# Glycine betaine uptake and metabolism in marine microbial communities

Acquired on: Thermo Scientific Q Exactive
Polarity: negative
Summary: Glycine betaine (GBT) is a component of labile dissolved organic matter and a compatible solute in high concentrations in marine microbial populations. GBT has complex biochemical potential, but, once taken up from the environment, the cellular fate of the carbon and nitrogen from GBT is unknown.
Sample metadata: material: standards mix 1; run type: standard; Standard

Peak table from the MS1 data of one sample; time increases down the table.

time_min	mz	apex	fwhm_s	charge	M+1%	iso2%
3.66	81.045	2.8e5	23	-	-	-
3.66	150.066	2.8e5	10	-	-	-
3.66	136.051	2.7e5	14	-	-	-
3.66	121.051	2.7e5	6	-	-	-
3.66	118.040	1.9e5	13	-	-	-
3.66	336.328	1.3e5	5	-	-	-
3.68	60.870	6.9e5	28	-	-	-
3.68	61.017	6.2e5	16	-	-	-
3.70	61.998	2.3e5	9	-	-	-
3.70	129.055	1.6e5	35	-	-	-
3.71	171.067	2.2e5	11	-	-	-
3.71	96.008	1.6e5	8	-	-	-
3.73	246.930	1.1e5	19	-	-	-
3.73	103.998	8.5e4	7	-	-	-
3.76	164.035	1.6e5	44	-	-	-
3.78	61.027	3.5e5	36	-	-	-
3.78	121.012	1.6e5	29	-	-	-
3.79	120.056	3.0e5	13	-	-	-
3.79	60.974	2.6e5	23	-	-	-
3.79	120.019	1.7e5	28	-	-	-
3.79	336.328	1.6e5	12	-	-	-
3.79	138.019	1.3e5	12	-	-	-
3.81	61.017	5.4e5	6	-	-	-
3.81	68.013	2.4e5	15	-	-	-
3.81	105.045	2.3e5	21	-	-	-
3.81	134.035	2.2e5	18	-	-	-
3.82	60.976	2.0e5	24	-	-	-
3.82	184.007	1.2e5	14	-	-	-
3.82	118.926	1.0e5	21	-	-	-
3.84	60.957	3.8e5	93	-	-	-
3.85	228.059	2.1e5	22	-	-	-
3.87	61.991	1.4e5	6	-	-	-
3.87	141.000	8.8e4	11	-	-	-
3.89	61.998	2.1e5	10	-	-	-
3.89	163.062	1.5e5	8	-	-	-
3.89	100.039	1.1e5	19	-	-	-
3.90	61.036	2.6e5	22	-	-	-
3.94	194.905	2.1e5	45	-	-	-
3.94	228.070	1.2e5	10	-	-	-
3.95	61.004	3.5e5	12	-	-	-
